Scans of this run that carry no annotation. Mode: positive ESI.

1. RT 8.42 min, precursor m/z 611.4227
611.424 100
411.361 5
609.373 4
417.281 4
608.393 4
609.465 4
609.419 4
609.495 4
608.604 4
608.943 4
575.391 3
608.908 3
573.473 3
423.365 3
592.365 3
243.175 3
497.212 3
356.329 3
368.338 3
174.151 3
185.944 3
419.344 3

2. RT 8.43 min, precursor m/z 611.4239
611.424 100
423.362 9
609.455 7
609.385 6
608.430 4
117.090 4
411.365 4
175.155 3
412.367 3
153.089 3
243.179 3
330.199 3
402.339 3
244.183 3
555.303 3
255.217 3
173.078 3
282.294 3
573.489 3
337.164 2
608.602 2
124.104 2

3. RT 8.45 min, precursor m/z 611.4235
611.424 100
411.357 10
609.453 10
243.177 6
214.158 6
608.946 5
423.362 5
177.113 4
608.443 4
417.283 4
609.366 3
115.110 3
608.407 3
153.105 3
89.061 3
291.208 3
173.156 2
609.900 2
260.186 2
372.233 2
389.188 2
172.072 2

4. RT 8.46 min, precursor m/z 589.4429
589.446 100
117.090 41
173.155 19
115.111 18
587.411 17
411.362 15
175.132 15
174.143 9
586.442 8
317.172 8
427.354 7
587.563 7
291.221 6
203.175 6
368.332 6
233.169 6
587.916 5
549.369 5
283.062 5
480.331 5
196.134 5
97.098 5

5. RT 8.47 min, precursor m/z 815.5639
815.562 100
813.547 11
812.558 6
811.569 5
175.137 5
811.474 5
99.080 5
811.508 5
813.683 5
798.575 4
200.130 4
800.088 4
105.073 4
218.126 4
133.105 4
473.246 4
813.131 4
262.204 4
116.064 3
291.223 3
370.252 3
293.244 3

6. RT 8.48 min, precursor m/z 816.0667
816.064 100
814.550 28
813.583 16
813.081 9
117.089 9
233.174 6
503.289 6
391.295 5
465.339 5
563.385 5
813.468 5
487.292 5
498.288 5
812.567 5
315.196 4
353.228 4
212.150 4
397.918 4
813.998 4
162.115 4
184.076 4
302.201 4

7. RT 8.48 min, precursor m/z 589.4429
589.446 100
587.404 12
117.088 11
587.480 10
173.153 7
285.107 7
175.137 7
586.531 7
219.180 6
587.544 6
249.090 6
586.406 5
559.295 4
97.062 4
184.064 4
273.023 4
407.373 4
463.313 4
165.090 4
288.237 4
486.810 4
294.688 4

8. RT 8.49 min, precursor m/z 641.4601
641.458 100
639.460 30
368.323 8
638.443 8
282.284 7
638.405 6
211.109 6
133.081 5
313.272 5
462.372 5
470.366 5
124.042 4
101.099 4
165.095 4
267.837 4
341.152 4
568.750 4
91.055 4
281.269 4
638.565 4
284.280 4
320.206 4

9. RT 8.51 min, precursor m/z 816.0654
816.062 100
814.548 29
813.589 17
813.551 12
813.068 8
368.324 6
812.588 6
87.043 5
103.076 5
526.871 5
786.526 5
813.477 5
647.457 4
736.523 4
175.129 4
730.452 4
295.141 4
452.979 4
151.080 4
800.505 4
505.339 4
79.067 3

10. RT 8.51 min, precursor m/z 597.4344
597.433 100
595.459 18
282.276 15
595.411 15
170.115 10
317.176 9
280.266 8
390.310 8
283.284 7
343.332 7
238.829 7
191.186 7
307.307 7
580.547 7
595.305 7
183.126 6
359.248 6
595.146 6
231.188 6
594.500 6
595.647 6
343.226 6

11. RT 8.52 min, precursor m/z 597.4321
597.432 100
282.277 24
595.463 19
278.244 18
595.899 17
280.262 17
595.535 14
341.313 13
317.172 12
343.338 12
172.103 11
560.480 11
133.088 11
128.078 10
277.170 10
167.110 9
183.125 9
326.306 9
128.152 8
199.108 8
323.309 8
594.416 8

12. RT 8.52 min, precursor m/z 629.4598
629.459 100
627.452 34
626.476 19
627.509 18
298.196 17
211.094 16
371.215 14
624.466 14
368.334 13
439.369 13
343.194 13
445.321 13
626.441 12
437.380 12
261.233 12
162.124 11
151.086 11
285.221 11
390.310 11
123.078 10
123.117 10
137.092 10

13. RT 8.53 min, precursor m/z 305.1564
305.155 100
303.155 10
285.213 4
180.994 3
87.044 3
146.050 3
221.115 3
206.126 2

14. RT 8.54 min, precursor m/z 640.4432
640.447 100
638.462 15
368.322 13
637.477 12
85.104 11
637.444 10
247.844 10
183.106 9
280.196 9
638.543 8
233.172 8
580.544 7
637.531 7
367.265 7
561.364 7
637.385 7
121.094 7
439.399 7
577.540 7
638.929 7
424.736 6
440.379 6

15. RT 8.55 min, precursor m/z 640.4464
640.448 100
638.468 15
637.465 15
638.548 10
282.283 8
443.320 8
629.440 7
579.541 7
175.132 7
298.274 6
275.068 6
264.286 5
621.565 5
261.156 5
425.308 5
411.378 5
350.212 5
185.136 5
273.146 5
637.565 5
385.262 5
322.204 5

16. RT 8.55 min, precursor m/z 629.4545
629.457 100
627.478 34
115.114 28
626.401 26
626.496 25
81.030 23
626.446 22
175.134 21
211.094 17
313.276 17
214.153 17
590.465 17
243.182 15
391.276 14
369.259 13
311.234 13
235.167 13
368.329 13
135.135 12
272.194 12
173.155 12
439.362 11

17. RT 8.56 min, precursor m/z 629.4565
629.465 100
214.155 45
173.155 34
81.030 33
185.137 29
117.090 25
272.198 24
233.176 20
627.470 19
626.465 14
115.111 13
137.109 13
211.090 12
627.268 12
186.138 11
231.191 11
174.155 10
301.212 9
445.313 9
409.203 9
627.388 9
193.146 9

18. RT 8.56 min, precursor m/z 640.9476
640.942 100
637.495 15
638.489 12
407.367 9
87.046 8
581.419 7
282.281 7
117.094 7
369.262 7
231.197 6
548.783 6
139.158 6
614.747 6
247.835 6
475.311 6
233.174 5
250.187 5
108.089 5
185.132 5
352.218 5
636.553 5
85.100 4

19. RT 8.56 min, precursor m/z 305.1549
305.156 100
148.117 4
242.050 3
183.090 3
257.095 3
211.902 2
167.989 2
287.117 2

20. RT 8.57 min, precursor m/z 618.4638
540.004 100
393.969 55
477.987 51
247.933 50
455.991 37
558.017 36
311.948 35
269.937 35
245.937 34
415.973 33
274.937 31
475.992 29
290.927 28
615.470 28
329.960 27
331.955 27
615.418 26
351.960 25
349.961 24
289.941 24
267.943 22
413.982 21

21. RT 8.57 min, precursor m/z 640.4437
640.447 100
637.464 7
638.479 6
117.090 6
115.112 5
637.426 4
411.360 4
637.969 3
330.240 3
282.265 3
205.134 3
281.267 3
637.540 3
173.151 3
301.216 3
407.371 3
185.129 2
638.420 2
159.120 2
275.236 2
619.518 2
267.840 2

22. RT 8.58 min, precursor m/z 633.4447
633.449 100
211.095 20
631.455 16
409.199 14
329.230 14
243.175 11
272.199 10
630.466 10
137.107 9
631.409 8
81.030 7
445.347 6
275.187 6
411.366 6
543.398 5
195.804 5
217.117 5
287.249 5
330.230 5
385.286 5
521.294 5
85.034 5

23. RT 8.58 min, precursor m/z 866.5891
866.595 100
863.628 32
864.643 16
117.088 10
862.585 8
864.135 7
627.453 5
137.103 5
770.544 5
121.097 5
425.230 5
864.909 5
175.132 5
195.143 5
782.978 5
396.353 4
583.307 4
744.337 4
239.178 4
325.165 4
790.855 4
822.846 4

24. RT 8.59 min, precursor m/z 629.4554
115.112 100
173.156 90
214.155 84
81.031 53
243.177 53
629.457 51
627.484 47
185.135 45
117.089 44
626.454 31
231.201 29
115.072 20
429.277 18
627.420 18
626.927 17
233.175 16
272.205 15
89.062 12
487.313 12
368.330 12
215.154 11
289.241 11

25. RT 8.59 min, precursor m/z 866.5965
866.597 100
863.628 23
864.601 16
836.284 10
137.111 9
864.540 8
864.663 8
335.195 8
505.333 8
207.082 7
863.530 7
340.233 7
697.507 7
248.218 7
665.442 7
788.029 7
855.910 7
171.102 6
158.094 6
302.695 6
115.072 6
283.155 6

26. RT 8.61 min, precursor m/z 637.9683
635.457 100
635.419 89
636.446 64
634.433 63
635.094 56
173.152 47
117.090 44
214.157 33
637.973 31
634.745 29
634.929 29
115.118 27
89.058 26
396.348 26
489.718 26
578.549 26
157.099 25
635.565 25
532.858 24
118.093 23
108.086 22
478.352 21

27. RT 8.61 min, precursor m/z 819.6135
819.617 100
816.060 32
817.586 32
817.549 28
815.554 27
816.569 22
816.637 18
815.607 15
183.103 15
262.709 11
380.261 11
559.326 11
816.908 10
116.082 9
649.456 9
691.458 9
795.105 9
700.553 9
101.096 9
111.078 9
271.154 9
305.222 8

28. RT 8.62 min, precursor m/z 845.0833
845.087 100
843.582 53
841.617 24
841.583 19
842.601 17
117.090 15
87.044 14
842.548 13
842.301 11
175.135 11
233.171 10
842.654 9
99.081 8
273.193 8
587.348 7
790.611 7
673.477 7
841.502 7
687.073 6
129.993 6
505.858 6
109.067 6

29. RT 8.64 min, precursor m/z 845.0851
845.083 100
843.583 30
842.575 13
841.599 13
841.559 10
117.094 10
764.541 7
842.104 6
87.044 6
175.133 5
385.196 5
215.150 5
842.638 5
221.112 4
673.463 4
169.073 4
291.205 4
655.920 4
469.194 4
738.511 4
407.301 4
843.475 4

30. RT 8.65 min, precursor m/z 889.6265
889.627 100
887.624 7
887.677 6
886.625 5
885.599 4
885.667 3
689.449 3
227.222 3
338.940 3
149.094 3
258.145 3
267.278 3
834.915 3
840.063 2
702.790 2
724.492 2
153.068 2
382.155 2
731.719 2
802.212 2
854.831 2
382.267 2

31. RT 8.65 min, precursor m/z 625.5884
622.029 100
623.030 30
540.006 12
624.028 6
308.296 5
247.933 4
245.935 4
413.978 4
558.013 4

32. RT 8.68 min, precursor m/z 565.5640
310.310 100
282.276 79
565.571 78
281.291 28
186.127 24
563.384 22
309.333 22
311.310 21
283.281 19
563.441 15
299.310 14
327.339 10
397.348 10
328.338 10
467.310 9
409.264 9
313.209 9
545.400 9
385.027 8
497.836 8
157.123 8
99.079 7

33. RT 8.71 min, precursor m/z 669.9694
669.967 100
668.453 48
667.508 35
668.105 28
195.801 21
413.391 15
417.225 15
667.937 14
648.782 12
412.373 11
214.157 10
583.894 10
243.152 10
391.242 9
329.798 9
318.764 9
417.097 9
667.284 8
87.044 8
460.317 8
655.532 8
133.102 8

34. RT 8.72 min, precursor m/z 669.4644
669.466 100
667.508 12
667.459 6
282.280 5
667.391 4
283.261 4
131.081 4
179.073 4
429.298 4
606.403 4
250.157 4
390.300 3
113.070 3
584.345 3
185.132 3
667.609 3
411.370 3
414.817 3
667.655 3
135.083 3
400.236 3
189.095 3

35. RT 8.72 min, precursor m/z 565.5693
565.569 100
310.311 91
282.279 88
283.284 28
311.314 19
299.306 16
563.377 12
281.292 12
309.321 9
109.098 8
122.040 7
327.334 7
299.352 7
563.480 7
282.686 6
327.306 5
328.327 5
450.780 5
291.181 5
89.060 5
177.164 5
267.216 5

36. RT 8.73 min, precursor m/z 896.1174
896.117 100
894.611 22
179.110 10
883.702 10
850.915 8
893.649 8
474.178 8
793.530 7
657.266 7
789.028 7
893.142 7
99.081 7
473.854 7
101.098 7
302.711 7
561.384 7
638.470 7
157.132 6
217.107 6
307.253 6
323.158 6
419.242 6

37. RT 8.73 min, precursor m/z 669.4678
669.466 100
667.505 12
667.470 7
666.982 6
214.152 5
108.085 4
173.148 4
243.173 4
666.474 4
667.423 3
411.357 3
667.778 3
384.734 3
667.147 3
481.296 3
117.058 3
415.216 3
213.097 3
282.285 3
393.297 3
101.097 2
185.115 2

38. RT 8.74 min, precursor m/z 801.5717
801.574 100
799.600 4
635.456 3
798.098 3
617.464 2
608.768 2
601.388 2
237.077 2
176.137 2
415.285 2
699.416 2
297.143 2
153.091 2
231.133 2
657.392 2
130.093 1
495.864 1
396.090 1
696.521 1
137.098 1
797.569 1
798.528 1

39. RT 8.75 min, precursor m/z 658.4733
214.158 100
185.134 78
173.153 48
231.198 27
272.197 26
655.499 25
81.032 22
411.363 22
117.088 21
115.109 21
655.463 20
244.179 18
429.278 15
243.179 14
655.955 12
407.370 11
412.348 10
330.235 10
656.444 10
301.246 9
474.799 9
654.443 9

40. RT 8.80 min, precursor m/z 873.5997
873.603 100
871.632 11
175.132 10
870.558 8
190.900 8
870.652 7
871.149 7
869.655 7
425.409 6
583.380 6
870.092 6
390.262 6
247.175 6
215.161 5
282.288 5
869.599 5
217.155 5
762.857 5
871.548 5
407.312 5
610.474 5
628.481 5

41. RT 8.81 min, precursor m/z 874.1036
874.103 100
872.601 20
871.645 17
872.134 13
413.261 6
870.669 6
177.114 6
869.882 6
509.350 5
253.191 5
463.311 5
871.124 5
575.895 5
828.045 5
379.228 4
621.432 4
505.324 4
117.088 4
156.070 4
294.217 4
175.122 4
668.479 4

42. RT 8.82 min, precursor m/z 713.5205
713.517 100
711.542 6
710.498 5
711.478 4
166.129 3
417.260 3
709.566 3
212.128 2
157.118 2
476.358 2
710.438 2
101.099 2
266.159 2
668.100 2
217.110 2
267.178 2
463.301 2
692.993 2
278.917 2
443.262 2
183.104 2
192.163 2

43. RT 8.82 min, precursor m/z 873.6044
873.600 100
871.614 13
871.051 5
233.174 5
175.132 4
468.294 4
871.126 3
561.406 3
113.078 3
118.092 3
234.176 3
99.080 3
81.069 3
851.393 3
872.087 3
108.084 3
262.188 3
574.935 3
485.839 3
115.070 2
177.099 2
218.109 2

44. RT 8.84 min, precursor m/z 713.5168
713.517 100
711.514 11
117.091 5
439.288 5
710.552 4
710.501 4
411.372 3
108.085 3
371.250 3
396.355 3
81.072 3
455.979 3
233.177 3
410.768 3
449.301 3
711.985 3
628.697 3
709.484 3
149.150 2
181.124 2
386.246 2
388.751 2

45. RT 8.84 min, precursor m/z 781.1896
781.193 100
371.100 24
779.520 18
778.556 17
355.068 15
777.552 15
779.632 13
779.033 12
431.087 10
527.334 10
289.178 9
301.067 9
215.142 9
361.022 8
446.120 8
175.132 8
285.011 8
342.019 7
177.095 7
244.161 7
297.081 7
81.032 7

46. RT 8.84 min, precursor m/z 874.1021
874.106 100
872.597 32
871.631 10
871.558 9
680.478 8
872.120 8
367.237 7
691.945 7
866.748 6
307.169 6
807.569 5
564.385 5
871.510 5
429.323 5
496.337 5
580.704 5
726.475 5
130.097 5
311.302 5
851.524 5
661.458 4
803.370 4

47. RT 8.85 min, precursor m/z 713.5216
713.520 100
710.493 12
711.466 11
175.135 9
710.558 8
174.148 6
711.533 6
217.112 5
131.084 5
337.302 5
366.214 5
481.342 5
159.073 4
427.802 4
357.736 4
407.251 4
283.150 4
291.227 4
456.246 4
490.804 4
515.436 4
130.101 4

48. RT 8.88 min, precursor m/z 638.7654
638.764 100
117.089 19
635.419 18
635.481 16
85.102 14
99.080 13
177.124 13
383.223 13
318.225 13
211.088 12
491.051 11
241.073 10
233.159 10
636.449 9
194.130 9
244.166 9
380.251 9
423.359 9
453.292 9
485.805 9
504.836 9
234.805 8

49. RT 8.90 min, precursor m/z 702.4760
698.989 100
699.490 43
698.485 34
699.995 25
702.478 21
700.492 12
299.225 6
699.365 6
259.163 6
699.133 5
699.556 5
177.113 5
152.098 4
172.111 4
672.796 4
699.320 4
233.180 4
460.301 4

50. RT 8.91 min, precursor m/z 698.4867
698.488 100
696.510 24
696.017 7
117.091 6
695.542 5
695.467 4
233.178 3
190.903 3
331.222 3
175.134 2
214.156 2
237.159 2
694.551 2
567.234 2
694.964 2
397.317 2
99.077 2
222.141 2
439.289 2
563.360 2
95.124 2
461.787 2

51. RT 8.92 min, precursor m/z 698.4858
698.488 100
696.508 14
175.132 4
108.086 4
214.156 3
117.092 3
695.534 3
417.233 3
679.461 3
101.097 2
277.157 2
358.987 2
389.438 2
696.002 2
403.262 2
694.539 2
133.086 2
265.180 2
277.847 2
368.329 2
696.248 2
436.234 2

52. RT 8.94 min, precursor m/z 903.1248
903.131 100
901.614 45
175.133 16
899.634 16
215.145 12
241.193 11
395.224 11
585.344 11
732.155 10
410.409 10
605.333 10
776.563 10
856.862 10
325.179 10
760.374 10
900.638 10
604.411 9
756.490 9
108.086 9
407.190 9
793.999 9
901.071 9

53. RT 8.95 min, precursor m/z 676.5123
673.459 100
674.500 97
674.995 84
672.782 73
673.125 56
175.137 50
673.783 41
117.091 35
115.078 31
233.173 26
115.107 25
214.137 18
402.759 17
108.082 16
99.080 14
240.829 14
643.427 13
490.322 12
615.550 12
172.109 12
262.190 11
281.191 11

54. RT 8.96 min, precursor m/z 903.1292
903.119 100
901.621 23
422.260 9
858.806 9
843.856 8
111.120 8
844.210 7
633.453 7
302.072 7
516.245 7
899.137 7
900.442 7
377.247 6
577.447 6
638.468 6
242.236 6
291.205 6
332.212 6
353.247 6
391.315 6
849.561 6
184.894 6

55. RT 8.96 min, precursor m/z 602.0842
411.362 100
317.171 20
412.352 18
117.090 16
408.760 14
318.173 12
81.033 11
600.400 11
599.429 10
90.049 10
267.166 8
264.285 8
281.296 8
363.919 8
409.266 8
598.529 8
324.305 8
231.177 7
234.232 7
297.309 7
356.285 7
472.305 7

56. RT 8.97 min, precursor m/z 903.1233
903.122 100
900.655 13
900.576 9
844.227 8
899.627 7
143.112 7
731.032 7
411.366 6
118.093 6
381.198 6
159.116 6
237.027 6
644.852 6
473.988 6
622.437 6
325.271 6
465.408 6
612.931 6
900.155 6
405.287 5
899.291 5
287.285 5

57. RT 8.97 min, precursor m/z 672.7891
117.094 100
175.129 93
669.512 79
99.081 76
173.155 66
670.514 63
670.465 59
113.133 55
203.166 55
669.460 48
195.098 46
621.409 44
173.117 43
171.007 41
396.371 39
397.216 39
407.374 39
116.111 38
186.127 38
291.203 38
166.131 37
195.127 37

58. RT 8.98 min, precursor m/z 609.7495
609.749 100
606.596 34
607.598 22
390.261 16
117.090 14
217.110 14
97.105 13
608.112 12
607.475 12
282.296 9
608.050 9
186.122 9
325.321 9
195.149 8
226.952 8
447.310 8
325.220 8
606.438 8
357.217 8
599.443 8
285.092 8
607.421 8

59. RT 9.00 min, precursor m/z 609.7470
609.747 100
608.069 16
607.595 11
281.296 11
606.590 10
326.304 10
353.214 9
325.319 9
461.279 8
551.893 8
585.638 8
137.102 8
178.111 8
282.283 8
135.124 7
317.205 7
607.490 7
102.065 7
157.127 7
525.351 7
75.045 7
179.070 7

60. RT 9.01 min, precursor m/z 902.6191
902.623 100
899.591 5
133.077 4
899.140 3
716.466 3
900.614 3
224.183 3
432.296 3
901.024 3
856.708 3
175.127 3
175.974 3
272.128 3
823.337 3
574.425 3
156.061 3
173.071 3
369.746 3
533.411 3
620.537 3
764.521 3
307.263 2

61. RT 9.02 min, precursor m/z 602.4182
411.363 100
412.368 23
413.364 11
317.172 11
302.209 10
215.145 8
117.093 7
137.108 7
599.521 6
281.294 5
411.303 5
599.430 5
228.804 5
273.181 5
467.302 5
248.153 5
380.244 5
173.134 5
543.284 5
411.223 4
555.371 4
173.081 4

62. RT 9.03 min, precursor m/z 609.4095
609.412 100
607.597 40
606.588 37
389.246 33
589.546 28
99.080 26
607.443 22
447.288 20
127.146 19
441.209 19
505.334 18
307.099 17
115.077 17
606.489 16
154.115 16
321.198 16
195.804 15
267.218 15
297.000 15
325.307 15
186.119 15
322.802 15

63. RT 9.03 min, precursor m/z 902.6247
902.630 100
900.150 10
398.798 9
899.684 8
679.464 8
899.192 8
900.628 7
283.269 6
465.344 6
899.640 6
845.570 6
622.422 5
761.282 5
563.376 5
312.299 5
897.523 5
219.118 5
252.174 5
779.378 5
824.880 5
583.788 4
894.819 4
